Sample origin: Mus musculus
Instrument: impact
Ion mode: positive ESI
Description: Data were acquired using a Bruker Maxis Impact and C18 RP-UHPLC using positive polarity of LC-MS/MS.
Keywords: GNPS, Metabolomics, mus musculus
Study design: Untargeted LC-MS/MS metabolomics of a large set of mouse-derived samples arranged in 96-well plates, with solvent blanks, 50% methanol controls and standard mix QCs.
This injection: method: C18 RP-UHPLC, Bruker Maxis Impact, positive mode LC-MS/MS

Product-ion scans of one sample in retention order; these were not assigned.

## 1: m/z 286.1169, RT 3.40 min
Mz = [123.0459, 135.0827, 149.0618, 151.0602, 155.0188, 163.0783, 164.0859, 165.0891, 179.0560, 197.0668]
height = [103, 285, 123, 93, 106, 1000, 952, 92, 74, 483]

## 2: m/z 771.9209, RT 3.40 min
Mz = [157.1004, 185.0952, 189.1271, 419.7284, 483.7568, 533.2932, 533.7953, 583.8185, 584.3190, 704.3738]
height = [929, 774, 835, 521, 721, 722, 466, 1000, 675, 489]

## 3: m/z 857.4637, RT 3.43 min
Mz = [86.0983, 162.0779, 171.1158, 181.1027, 199.1118, 203.0889, 263.1290, 461.2343, 797.9484, 798.4520]
height = [344, 406, 313, 310, 374, 563, 568, 1000, 292, 281]

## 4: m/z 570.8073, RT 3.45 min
Mz = [110.0734, 136.0782, 155.0853, 217.1378, 235.1490, 245.1334, 270.1246, 317.6747, 337.2314, 537.2900]
height = [266, 1000, 206, 813, 577, 328, 613, 250, 235, 228]

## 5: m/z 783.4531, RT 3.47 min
Mz = [158.0955, 183.1525, 186.0905, 211.1472, 243.1135, 257.1642, 285.1614, 312.2005, 641.3774, 641.8777]
height = [423, 312, 1000, 311, 156, 148, 780, 260, 414, 246]

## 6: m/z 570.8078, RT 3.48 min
Mz = [110.0731, 136.0780, 155.0843, 217.1376, 235.1479, 245.1338, 270.1252, 317.6759, 337.2293, 502.2866]
height = [247, 1000, 218, 739, 444, 184, 537, 172, 283, 221]

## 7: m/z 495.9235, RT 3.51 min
Mz = [110.0736, 127.0887, 129.1043, 140.0738, 155.0838, 203.1035, 217.0858, 240.1764, 245.0791, 277.1607]
height = [406, 292, 313, 267, 1000, 310, 299, 284, 280, 540]

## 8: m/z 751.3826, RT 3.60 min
Mz = [197.1321, 233.1337, 261.1290, 263.1451, 326.1785, 360.2003, 461.2493, 489.2454, 490.2474, 751.3824]
height = [234, 347, 591, 744, 606, 306, 221, 1000, 308, 979]

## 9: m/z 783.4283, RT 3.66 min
Mz = [136.0774, 147.0790, 217.1381, 235.1485, 244.1347, 245.1358, 263.1443, 530.2943, 652.3600, 652.8572]
height = [267, 169, 331, 305, 1000, 341, 221, 135, 191, 190]

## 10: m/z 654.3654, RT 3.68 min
Mz = [70.0668, 136.0773, 137.0829, 229.1597, 230.1617, 299.1451, 300.1497, 327.1410, 328.1438, 328.2306]
height = [45, 298, 41, 1000, 92, 512, 104, 270, 57, 64]

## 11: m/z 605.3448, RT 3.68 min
Mz = [136.0774, 155.0849, 159.0945, 175.1230, 181.1001, 183.1525, 229.1584, 268.1737, 292.1368, 530.3525]
height = [1000, 492, 381, 166, 488, 270, 342, 321, 201, 182]

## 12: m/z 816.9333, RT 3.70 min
Mz = [143.1207, 166.0894, 233.1337, 261.1299, 339.2106, 365.1913, 575.3326, 731.8777, 732.3795, 732.8800]
height = [475, 399, 1000, 501, 611, 355, 633, 686, 628, 358]

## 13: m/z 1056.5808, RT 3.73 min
Mz = [284.1300, 397.2168, 496.2870, 610.3330, 625.3315, 709.4029, 838.4491, 843.4642, 844.4677, 1056.5807]
height = [287, 416, 255, 195, 196, 190, 136, 1000, 438, 950]

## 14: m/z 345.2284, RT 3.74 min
Mz = [70.0662, 110.0731, 138.0687, 178.1373, 183.1528, 206.1322, 223.1602, 224.1630, 229.1595, 251.1547]
height = [141, 1000, 82, 435, 71, 77, 843, 83, 135, 491]

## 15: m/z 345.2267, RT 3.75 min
Mz = [70.0662, 110.0724, 111.0761, 138.0671, 178.1366, 206.1314, 223.1591, 224.1610, 229.1574, 251.1540]
height = [161, 1000, 68, 84, 393, 63, 708, 94, 130, 392]

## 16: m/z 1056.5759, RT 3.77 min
Mz = [284.1271, 369.2190, 397.2139, 496.2838, 610.3275, 625.3290, 709.3987, 843.4588, 844.4624, 1056.5740]
height = [357, 151, 493, 287, 210, 248, 211, 1000, 419, 863]

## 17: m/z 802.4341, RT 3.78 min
Mz = [166.0876, 185.1666, 244.0947, 395.7000, 436.2352, 445.2350, 623.3221, 736.8864, 737.3878, 790.3932]
height = [346, 355, 358, 322, 1000, 302, 384, 452, 432, 380]

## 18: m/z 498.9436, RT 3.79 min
Mz = [120.0815, 129.1031, 141.1030, 169.0987, 186.1252, 199.1098, 217.1355, 219.1513, 227.1050, 247.1464]
height = [1000, 276, 128, 167, 160, 141, 281, 423, 285, 166]

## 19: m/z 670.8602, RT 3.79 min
Mz = [86.0967, 136.0764, 173.1299, 199.1819, 201.1247, 227.1775, 270.1217, 300.1588, 300.1947, 634.3362]
height = [283, 345, 593, 596, 1000, 297, 384, 314, 449, 628]

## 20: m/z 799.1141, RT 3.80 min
Mz = [166.0874, 169.1341, 185.1665, 213.1613, 244.0945, 395.7002, 436.2342, 623.3211, 736.8850, 790.3925]
height = [465, 384, 558, 332, 361, 349, 1000, 337, 418, 399]

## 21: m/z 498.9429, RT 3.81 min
Mz = [120.0811, 129.1025, 141.1031, 169.0979, 186.1249, 199.1093, 217.1350, 219.1507, 227.1043, 247.1458]
height = [1000, 268, 128, 135, 163, 142, 262, 375, 294, 142]

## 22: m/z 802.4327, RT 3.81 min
Mz = [166.0872, 169.1343, 185.1653, 226.1202, 244.0945, 395.6988, 436.2342, 736.8854, 737.3853, 790.3903]
height = [401, 365, 457, 379, 358, 369, 1000, 437, 376, 349]

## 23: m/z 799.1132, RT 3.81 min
Mz = [166.0875, 169.1343, 185.1659, 213.1606, 226.1214, 266.1268, 395.6997, 436.2333, 736.8828, 790.3916]
height = [625, 536, 571, 459, 408, 413, 403, 1000, 533, 463]

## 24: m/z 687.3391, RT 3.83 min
Mz = [70.0658, 167.0820, 212.1040, 217.0835, 229.1566, 230.1595, 288.1220, 309.1487, 440.2543, 534.2245]
height = [95, 101, 218, 276, 1000, 147, 110, 106, 187, 286]

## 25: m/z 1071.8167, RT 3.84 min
Mz = [203.0862, 233.1517, 707.7242, 708.0567, 797.9424, 798.4441, 860.1312, 860.4653, 860.7999, 861.1331]
height = [358, 915, 411, 408, 416, 495, 776, 1000, 783, 418]

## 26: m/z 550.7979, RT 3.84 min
Mz = [136.0760, 155.0829, 183.1504, 213.0880, 217.1343, 230.1150, 235.1457, 252.1363, 337.2261, 365.2218]
height = [293, 304, 172, 174, 204, 1000, 206, 151, 373, 262]

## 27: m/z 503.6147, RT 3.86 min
Mz = [120.0812, 129.1023, 141.1031, 169.0978, 186.1246, 199.1092, 217.1351, 219.1505, 227.1051, 247.1450]
height = [1000, 244, 145, 147, 122, 122, 252, 354, 276, 130]

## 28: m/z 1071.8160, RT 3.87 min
Mz = [203.0859, 233.1512, 707.7231, 708.0589, 797.9426, 798.4439, 860.1287, 860.4647, 860.7988, 861.1320]
height = [338, 945, 429, 409, 372, 457, 658, 1000, 758, 405]

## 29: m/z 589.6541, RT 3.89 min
Mz = [110.0714, 129.1023, 169.1340, 173.1290, 180.1040, 201.1244, 217.1356, 226.1573, 244.1314, 277.1573]
height = [499, 361, 299, 583, 317, 423, 327, 320, 464, 1000]

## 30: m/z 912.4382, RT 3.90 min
Mz = [212.1048, 229.1562, 230.1593, 287.1371, 415.2409, 440.2558, 441.2579, 534.2258, 737.3215, 738.3196]
height = [254, 1000, 159, 84, 124, 457, 100, 163, 133, 98]

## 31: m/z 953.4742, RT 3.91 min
Mz = [201.1241, 284.1266, 312.1579, 428.1481, 429.2363, 527.2183, 825.4410, 826.4477, 923.4188, 953.4739]
height = [477, 608, 581, 471, 381, 385, 635, 367, 1000, 547]

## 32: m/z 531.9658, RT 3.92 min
Mz = [120.0814, 129.1031, 141.1031, 169.0983, 186.1241, 199.1099, 217.1359, 219.1511, 227.1043, 247.1449]
height = [1000, 313, 154, 164, 151, 190, 333, 570, 363, 167]

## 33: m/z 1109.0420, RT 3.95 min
Mz = [183.1503, 211.1460, 212.1042, 415.2385, 416.2403, 422.2451, 950.9653, 951.4685, 951.9658, 1109.0443]
height = [185, 281, 440, 1000, 234, 139, 422, 326, 198, 609]

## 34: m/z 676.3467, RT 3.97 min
Mz = [70.0650, 104.0525, 120.0807, 181.0985, 217.1362, 226.1571, 263.1414, 264.1443, 326.1738, 376.1727]
height = [118, 106, 114, 110, 152, 292, 1000, 188, 132, 190]

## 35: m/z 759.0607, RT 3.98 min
Mz = [120.0811, 217.1352, 219.1500, 244.1297, 247.1459, 277.1559, 392.1948, 629.7967, 630.3015, 750.8384]
height = [794, 545, 1000, 374, 653, 668, 294, 264, 285, 367]

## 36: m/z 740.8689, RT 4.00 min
Mz = [185.0933, 217.1353, 226.1568, 233.0971, 245.1304, 261.0924, 263.1411, 264.1444, 610.8260, 714.3882]
height = [144, 251, 258, 240, 135, 106, 1000, 173, 98, 141]

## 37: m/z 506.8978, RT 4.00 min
Mz = [120.0802, 167.0826, 185.0936, 233.0971, 272.1300, 371.6917, 420.2135, 420.7132, 484.7312, 498.7340]
height = [383, 1000, 643, 529, 309, 309, 776, 438, 243, 386]

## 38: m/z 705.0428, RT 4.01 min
Mz = [120.0804, 169.0976, 188.0709, 201.1261, 217.1339, 219.1504, 227.1041, 245.1325, 247.1447, 326.1725]
height = [986, 205, 158, 217, 409, 1000, 323, 196, 377, 200]

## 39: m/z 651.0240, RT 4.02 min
Mz = [120.0810, 141.1029, 169.0981, 199.1091, 217.1350, 219.1508, 227.1041, 245.1302, 247.1460, 326.1737]
height = [1000, 151, 201, 161, 339, 886, 384, 153, 437, 186]

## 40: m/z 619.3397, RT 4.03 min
Mz = [120.0810, 204.1353, 217.1350, 219.1507, 227.1043, 245.1303, 247.1458, 326.1734, 351.2059, 460.7513]
height = [807, 156, 321, 1000, 411, 211, 567, 329, 231, 168]

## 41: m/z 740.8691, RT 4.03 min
Mz = [185.0918, 217.1353, 226.1562, 233.0974, 245.1299, 263.1403, 264.1440, 326.1744, 463.1882, 714.3882]
height = [138, 270, 240, 223, 138, 1000, 177, 110, 201, 119]

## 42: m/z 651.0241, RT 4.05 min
Mz = [120.0810, 141.1024, 169.0983, 199.1089, 217.1352, 219.1506, 227.1044, 245.1306, 247.1456, 326.1734]
height = [1000, 141, 176, 168, 322, 812, 350, 151, 380, 191]

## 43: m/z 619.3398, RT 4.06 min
Mz = [120.0808, 217.1351, 219.1507, 220.1554, 227.1042, 245.1297, 247.1457, 326.1730, 351.2062, 540.0093]
height = [789, 307, 1000, 183, 430, 229, 543, 381, 245, 330]

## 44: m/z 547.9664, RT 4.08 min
Mz = [120.0812, 129.1026, 169.0983, 186.1251, 199.1094, 217.1350, 227.1044, 245.1301, 267.1516, 295.1469]
height = [1000, 209, 100, 121, 127, 252, 224, 132, 365, 250]

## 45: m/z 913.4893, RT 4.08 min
Mz = [219.1357, 284.1263, 397.2123, 496.2810, 625.3243, 633.8256, 843.4532, 844.4568, 884.4557, 913.4876]
height = [432, 934, 547, 306, 389, 238, 1000, 443, 244, 409]

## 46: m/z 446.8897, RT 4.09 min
Mz = [86.0965, 120.0824, 136.0763, 173.1296, 391.6806, 394.1968, 394.7012, 441.2182, 441.7223, 442.2158]
height = [359, 198, 409, 592, 269, 350, 205, 1000, 462, 188]

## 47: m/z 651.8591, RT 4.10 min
Mz = [120.0808, 155.0830, 173.1293, 201.1245, 217.1353, 230.1152, 245.1303, 300.1941, 337.2269, 365.2230]
height = [221, 158, 277, 390, 143, 1000, 148, 248, 335, 233]

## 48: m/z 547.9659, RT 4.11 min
Mz = [120.0812, 121.0844, 129.1026, 186.1253, 199.1090, 217.1351, 227.1046, 245.1300, 267.1513, 295.1464]
height = [1000, 98, 198, 125, 115, 246, 224, 98, 348, 222]

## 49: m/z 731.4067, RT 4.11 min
Mz = [110.0718, 116.0705, 183.1509, 187.1456, 188.1475, 211.1453, 215.1410, 251.1532, 431.2156, 607.3242]
height = [85, 143, 103, 1000, 128, 96, 415, 69, 88, 65]

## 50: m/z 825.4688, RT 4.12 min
Mz = [147.0772, 199.1829, 227.1043, 244.1313, 245.1339, 300.1581, 411.1907, 413.2441, 482.2292, 581.2983]
height = [186, 61, 42, 1000, 133, 41, 69, 65, 147, 122]

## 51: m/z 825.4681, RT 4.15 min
Mz = [147.0773, 199.1822, 227.1773, 244.1311, 245.1317, 300.1585, 411.1933, 413.2398, 482.2295, 581.2988]
height = [171, 62, 56, 1000, 124, 70, 58, 60, 139, 117]

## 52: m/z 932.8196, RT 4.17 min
Mz = [323.1745, 392.1962, 410.2069, 491.2651, 526.2734, 543.3183, 640.3713, 641.3737, 742.3723, 742.8749]
height = [366, 513, 326, 315, 171, 171, 1000, 346, 233, 155]

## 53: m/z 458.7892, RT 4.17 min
Mz = [70.0650, 110.0715, 200.1391, 223.1585, 229.1566, 233.1418, 251.1549, 347.1863, 365.1962, 366.2038]
height = [270, 661, 144, 165, 908, 158, 188, 425, 1000, 221]

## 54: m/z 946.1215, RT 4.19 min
Mz = [183.1502, 188.0718, 205.0986, 211.1458, 212.1051, 217.0839, 415.2376, 416.2406, 534.2238, 934.4223]
height = [470, 550, 412, 385, 282, 278, 1000, 244, 332, 279]

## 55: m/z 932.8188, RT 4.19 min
Mz = [323.1735, 392.1957, 395.2318, 410.2079, 491.2653, 526.2748, 640.3718, 641.3742, 742.3707, 742.8752]
height = [418, 600, 211, 378, 273, 206, 1000, 345, 213, 170]

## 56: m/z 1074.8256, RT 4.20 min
Mz = [203.0868, 233.1514, 698.3636, 708.0566, 797.9398, 798.4432, 860.1311, 860.4631, 860.8006, 861.1312]
height = [548, 1000, 411, 413, 471, 518, 636, 889, 680, 404]

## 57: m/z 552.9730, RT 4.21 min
Mz = [120.0814, 121.0850, 129.1030, 217.1345, 219.1527, 227.1039, 245.1351, 267.1509, 295.1469, 474.2691]
height = [1000, 97, 145, 174, 95, 187, 91, 278, 178, 94]

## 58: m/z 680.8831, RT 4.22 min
Mz = [70.0655, 110.0720, 189.0873, 217.0833, 229.1564, 230.1590, 251.1511, 316.1521, 494.2406, 672.3229]
height = [54, 49, 78, 172, 1000, 140, 67, 46, 43, 44]

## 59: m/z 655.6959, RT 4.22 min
Mz = [120.0812, 129.1019, 169.0987, 199.1091, 217.1355, 219.1506, 227.1040, 245.1286, 247.1459, 326.1740]
height = [1000, 195, 226, 239, 339, 850, 447, 215, 409, 205]

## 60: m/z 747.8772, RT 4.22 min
Mz = [180.1024, 185.0931, 217.1356, 226.1581, 233.0961, 245.1305, 261.0944, 277.1571, 278.1602, 714.3881]
height = [246, 117, 278, 203, 187, 115, 121, 1000, 217, 140]

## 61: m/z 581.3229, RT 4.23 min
Mz = [120.0804, 121.0843, 129.1019, 199.1119, 217.1349, 219.1494, 227.1032, 267.1508, 268.1560, 295.1470]
height = [1000, 175, 303, 156, 378, 147, 235, 517, 179, 376]

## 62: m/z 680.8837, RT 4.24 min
Mz = [70.0651, 110.0719, 171.0770, 189.0887, 217.0832, 229.1568, 230.1606, 251.1509, 494.2417, 672.3254]
height = [68, 101, 61, 99, 179, 1000, 144, 67, 51, 64]

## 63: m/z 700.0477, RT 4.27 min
Mz = [120.0810, 217.1349, 227.1034, 245.1301, 267.1511, 268.1552, 295.1465, 394.2167, 694.8823, 695.3845]
height = [1000, 381, 266, 195, 920, 224, 766, 183, 230, 180]

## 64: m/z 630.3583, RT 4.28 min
Mz = [70.0648, 110.0709, 187.1098, 215.1037, 229.1562, 230.1589, 251.1550, 344.1484, 458.1926, 571.2734]
height = [77, 117, 352, 124, 1000, 166, 71, 76, 134, 63]

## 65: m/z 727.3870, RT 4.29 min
Mz = [120.0799, 209.0933, 217.1340, 226.1571, 263.1412, 264.1433, 267.1530, 295.1475, 394.2165, 714.3861]
height = [151, 84, 144, 305, 1000, 115, 195, 294, 162, 108]

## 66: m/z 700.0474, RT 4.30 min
Mz = [120.0811, 217.1350, 227.1040, 245.1303, 267.1512, 268.1552, 295.1462, 326.1742, 694.8803, 695.3821]
height = [1000, 294, 272, 147, 758, 161, 567, 145, 184, 126]

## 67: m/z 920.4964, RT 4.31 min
Mz = [146.1180, 233.1516, 284.1263, 397.2107, 496.2816, 625.3248, 690.3670, 857.4702, 858.4717, 920.4970]
height = [506, 874, 966, 567, 336, 482, 311, 1000, 490, 422]

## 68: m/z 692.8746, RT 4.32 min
Mz = [120.0809, 227.1042, 267.1512, 268.1546, 295.1461, 296.1494, 326.1732, 351.2055, 394.2161, 676.3718]
height = [797, 289, 1000, 223, 894, 206, 291, 177, 263, 344]

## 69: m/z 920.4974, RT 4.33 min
Mz = [146.1180, 233.1517, 284.1257, 397.2112, 496.2797, 625.3220, 633.8255, 857.4694, 858.4749, 920.4984]
height = [538, 708, 1000, 495, 334, 351, 341, 895, 318, 358]

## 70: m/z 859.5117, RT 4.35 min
Mz = [169.1344, 197.1301, 230.1154, 258.1106, 441.3110, 730.9594, 731.4600, 850.5043, 851.0064, 859.5107]
height = [623, 449, 625, 752, 349, 468, 413, 367, 407, 1000]

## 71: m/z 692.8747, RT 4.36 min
Mz = [120.0812, 227.1043, 267.1517, 268.1543, 295.1468, 296.1498, 326.1740, 351.2055, 394.2157, 676.3729]
height = [973, 314, 1000, 179, 939, 196, 373, 197, 319, 400]

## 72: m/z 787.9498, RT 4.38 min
Mz = [110.0715, 187.1456, 188.1485, 215.1406, 229.1565, 230.1595, 316.1897, 431.2174, 607.3245, 787.9515]
height = [51, 673, 69, 280, 1000, 133, 57, 72, 46, 66]

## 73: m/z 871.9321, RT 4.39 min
Mz = [136.0759, 137.0789, 159.0923, 229.1566, 230.1589, 313.1520, 411.1924, 499.2336, 591.2838, 662.2996]
height = [279, 39, 111, 1000, 132, 47, 49, 51, 47, 46]

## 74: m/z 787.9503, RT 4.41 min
Mz = [110.0715, 187.1454, 188.1485, 215.1408, 229.1565, 230.1599, 251.1522, 316.1896, 431.2184, 787.9495]
height = [61, 698, 77, 262, 1000, 137, 49, 48, 83, 58]

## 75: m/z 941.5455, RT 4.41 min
Mz = [136.0761, 181.0985, 231.1717, 292.1317, 421.1754, 441.3102, 730.3808, 730.9593, 731.4600, 941.5452]
height = [392, 263, 182, 818, 662, 302, 196, 199, 172, 1000]

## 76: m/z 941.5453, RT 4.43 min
Mz = [136.0756, 181.0985, 211.1452, 231.1720, 292.1310, 293.1335, 421.1753, 422.1780, 441.3112, 941.5447]
height = [531, 377, 177, 226, 1000, 178, 743, 179, 289, 741]

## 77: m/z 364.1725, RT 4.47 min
Mz = [103.0536, 120.0806, 121.0842, 275.1316, 285.1324, 317.1408, 326.1490, 335.1509, 340.6507, 349.1499]
height = [145, 1000, 67, 49, 72, 52, 368, 40, 45, 60]

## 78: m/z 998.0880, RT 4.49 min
Mz = [249.1625, 258.1105, 277.1564, 405.2169, 441.3109, 534.2602, 535.2633, 730.9590, 843.4689, 998.0872]
height = [251, 356, 206, 564, 271, 554, 161, 164, 167, 1000]

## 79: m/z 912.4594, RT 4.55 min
Mz = [120.0810, 136.0760, 227.1044, 283.1459, 550.2874, 550.7878, 551.2926, 631.8188, 632.3228, 760.3893]
height = [360, 1000, 124, 118, 383, 289, 117, 160, 128, 158]

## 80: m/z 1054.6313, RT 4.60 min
Mz = [136.0761, 227.1771, 292.1317, 421.1755, 441.3110, 518.3017, 647.3456, 648.3486, 956.5538, 1054.6309]
height = [130, 200, 207, 202, 202, 143, 427, 151, 106, 1000]

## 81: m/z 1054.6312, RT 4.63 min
Mz = [136.0763, 227.1772, 292.1320, 421.1761, 441.3118, 518.3021, 534.2612, 647.3461, 648.3489, 1054.6313]
height = [172, 259, 264, 266, 226, 184, 137, 506, 183, 1000]

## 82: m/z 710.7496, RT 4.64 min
Mz = [86.0963, 136.0758, 181.0989, 183.1502, 199.1816, 211.1464, 227.1771, 231.1712, 258.1128, 292.1320]
height = [662, 996, 243, 159, 1000, 135, 546, 364, 178, 411]

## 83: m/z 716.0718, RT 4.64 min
Mz = [86.0969, 136.0764, 181.0976, 199.1818, 200.1834, 227.1760, 231.1727, 292.1328, 390.2402, 716.0731]
height = [411, 748, 153, 1000, 120, 548, 129, 170, 109, 500]

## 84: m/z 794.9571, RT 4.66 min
Mz = [110.0713, 136.0758, 187.1451, 200.1427, 215.1392, 243.1720, 244.1767, 251.1517, 341.1839, 431.2191]
height = [57, 144, 525, 56, 161, 1000, 131, 65, 66, 72]

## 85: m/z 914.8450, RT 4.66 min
Mz = [227.1054, 326.1739, 340.1654, 453.2501, 455.2669, 475.2269, 583.3275, 638.3573, 653.3660, 654.3720]
height = [667, 409, 441, 529, 364, 947, 1000, 442, 849, 311]

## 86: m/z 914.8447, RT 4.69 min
Mz = [227.1039, 326.1729, 340.1641, 453.2491, 455.2688, 475.2270, 583.3291, 638.3555, 653.3675, 654.3691]
height = [800, 364, 649, 558, 446, 834, 1000, 393, 790, 326]

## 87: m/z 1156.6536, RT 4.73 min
Mz = [300.1953, 340.1647, 453.2505, 828.4706, 828.9706, 896.5193, 896.8525, 897.1879, 968.0287, 1032.6191]
height = [816, 1000, 506, 866, 743, 502, 766, 663, 482, 518]

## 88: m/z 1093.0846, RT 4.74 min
Mz = [120.0812, 187.1455, 215.1403, 323.1746, 392.1959, 410.2062, 491.2657, 543.3184, 640.3713, 641.3746]
height = [173, 327, 143, 398, 429, 330, 332, 156, 1000, 416]

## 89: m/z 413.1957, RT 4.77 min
Mz = [103.0547, 120.0810, 121.0852, 326.1477, 335.1623, 335.6621, 358.1618, 358.6650, 399.6833, 400.1855]
height = [127, 1000, 112, 131, 120, 82, 110, 64, 431, 172]

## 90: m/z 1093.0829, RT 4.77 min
Mz = [120.0807, 187.1448, 212.1401, 215.1406, 323.1737, 392.1968, 410.2080, 491.2673, 640.3718, 641.3759]
height = [165, 345, 142, 195, 428, 422, 310, 348, 1000, 266]

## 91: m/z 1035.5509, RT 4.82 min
Mz = [120.0811, 323.1743, 392.1960, 395.2329, 410.2063, 491.2671, 526.2737, 543.3170, 640.3706, 641.3743]
height = [246, 459, 693, 199, 345, 337, 167, 180, 1000, 366]

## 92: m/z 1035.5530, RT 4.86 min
Mz = [120.0802, 187.1107, 323.1724, 392.1948, 395.2311, 410.2059, 491.2650, 526.2737, 640.3698, 641.3710]
height = [242, 184, 418, 663, 221, 349, 400, 211, 1000, 440]

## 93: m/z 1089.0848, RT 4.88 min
Mz = [120.0814, 187.1450, 323.1744, 392.1961, 410.2071, 491.2656, 526.2753, 543.3188, 640.3728, 641.3744]
height = [138, 227, 327, 416, 287, 304, 130, 147, 1000, 317]

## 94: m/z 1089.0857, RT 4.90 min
Mz = [187.1455, 323.1741, 392.1964, 395.2333, 410.2058, 491.2653, 526.2756, 543.3167, 640.3720, 641.3741]
height = [250, 309, 455, 155, 322, 307, 153, 140, 1000, 346]

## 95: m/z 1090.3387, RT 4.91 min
Mz = [187.1448, 323.1736, 392.1955, 395.2320, 410.2062, 491.2654, 526.2743, 543.3167, 640.3718, 641.3737]
height = [201, 315, 462, 126, 290, 319, 140, 135, 1000, 315]

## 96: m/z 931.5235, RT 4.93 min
Mz = [86.0963, 136.0749, 143.1186, 169.1342, 231.1719, 233.1296, 261.1252, 649.3286, 649.8295, 722.8607]
height = [471, 455, 985, 455, 1000, 698, 641, 845, 508, 563]

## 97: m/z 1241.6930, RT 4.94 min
Mz = [441.3116, 632.4153, 649.3291, 730.9592, 734.3829, 864.4542, 864.9562, 1131.0833, 1131.5854, 1151.7035]
height = [1000, 745, 670, 926, 696, 723, 776, 652, 642, 871]

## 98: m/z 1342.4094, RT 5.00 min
Mz = [227.1042, 229.1563, 326.1733, 475.2263, 476.2287, 583.3271, 638.3562, 1032.6172, 1057.5482, 1058.5519]
height = [350, 274, 313, 1000, 198, 665, 258, 243, 437, 208]

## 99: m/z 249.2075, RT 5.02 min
Mz = [176.0551, 177.0239, 190.0363, 194.0283, 204.0493, 205.0571, 206.0629, 220.0802, 221.0869, 222.0599]
height = [71, 234, 98, 124, 344, 544, 245, 1000, 517, 378]

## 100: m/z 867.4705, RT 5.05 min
Mz = [120.0802, 187.1457, 215.1402, 223.1567, 251.1518, 323.1735, 392.1974, 395.2321, 410.2053, 640.3720]
height = [327, 1000, 272, 175, 284, 385, 362, 300, 322, 262]

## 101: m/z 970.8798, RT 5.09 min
Mz = [136.0765, 169.1344, 183.1493, 211.1455, 219.0808, 231.1717, 339.2052, 441.3103, 656.3125, 730.9573]
height = [442, 387, 521, 550, 375, 1000, 736, 571, 470, 438]

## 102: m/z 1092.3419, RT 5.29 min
Mz = [120.0816, 187.1454, 226.1214, 323.1730, 392.1951, 410.2080, 491.2641, 640.3708, 641.3751, 654.3860]
height = [306, 345, 239, 552, 810, 500, 541, 1000, 341, 287]

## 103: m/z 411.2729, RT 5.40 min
Mz = [281.1405, 286.1453, 409.2570, 411.2747]
height = [37, 53, 234, 1000]

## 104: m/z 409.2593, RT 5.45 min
Mz = [409.2583]
height = [1000]

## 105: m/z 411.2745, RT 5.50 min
Mz = [269.1376, 409.2596, 411.2739]
height = [50, 1000, 952]

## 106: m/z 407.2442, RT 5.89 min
Mz = [351.1579, 407.2439]
height = [52, 1000]

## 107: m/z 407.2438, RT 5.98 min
Mz = [357.2846, 367.1825, 407.2436]
height = [206, 34, 1000]

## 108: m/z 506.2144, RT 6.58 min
Mz = [176.9911, 195.0024, 269.0414, 299.1447, 313.2738, 335.1909, 353.1968, 446.1948, 467.3028, 506.2148]
height = [74, 87, 30, 32, 102, 27, 35, 56, 44, 1000]

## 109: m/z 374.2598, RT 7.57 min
Mz = [95.0858, 112.0278, 131.0012, 149.0117, 167.0226, 263.2376, 319.1967, 337.2063, 338.2087, 355.2170]
height = [135, 146, 390, 359, 191, 127, 182, 1000, 182, 153]

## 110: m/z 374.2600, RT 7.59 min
Mz = [112.0282, 131.0010, 149.0115, 167.0227, 197.1197, 223.0482, 319.1968, 337.2074, 338.2129, 355.2186]
height = [112, 312, 410, 195, 72, 88, 221, 1000, 158, 172]

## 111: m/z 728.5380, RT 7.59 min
Mz = [197.1191, 206.1246, 243.1438, 337.2091, 374.2605, 374.7648, 375.2623, 377.2675, 378.2696, 379.2815]
height = [27, 58, 93, 75, 271, 99, 45, 1000, 155, 35]

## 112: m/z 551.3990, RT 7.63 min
Mz = [131.0013, 149.0117, 197.1204, 206.1247, 243.1441, 337.2067, 338.2081, 374.2597, 374.7612, 375.2609]
height = [134, 153, 285, 288, 156, 690, 145, 1000, 541, 156]

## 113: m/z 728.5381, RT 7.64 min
Mz = [197.1205, 206.1251, 243.1439, 337.2070, 374.2598, 374.7614, 375.2625, 375.7628, 377.2682, 378.2716]
height = [68, 66, 63, 92, 1000, 527, 149, 31, 989, 158]

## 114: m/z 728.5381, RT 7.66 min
Mz = [197.1197, 206.1245, 243.1438, 337.2066, 374.2596, 374.7614, 375.2623, 377.2677, 378.2713, 393.2330]
height = [48, 53, 43, 60, 591, 291, 90, 1000, 151, 16]

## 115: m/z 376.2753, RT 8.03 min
Mz = [112.0287, 121.0340, 130.9998, 149.0112, 167.0237, 223.0495, 244.1521, 321.2122, 339.2216, 357.2311]
height = [528, 169, 204, 317, 177, 407, 198, 204, 1000, 444]
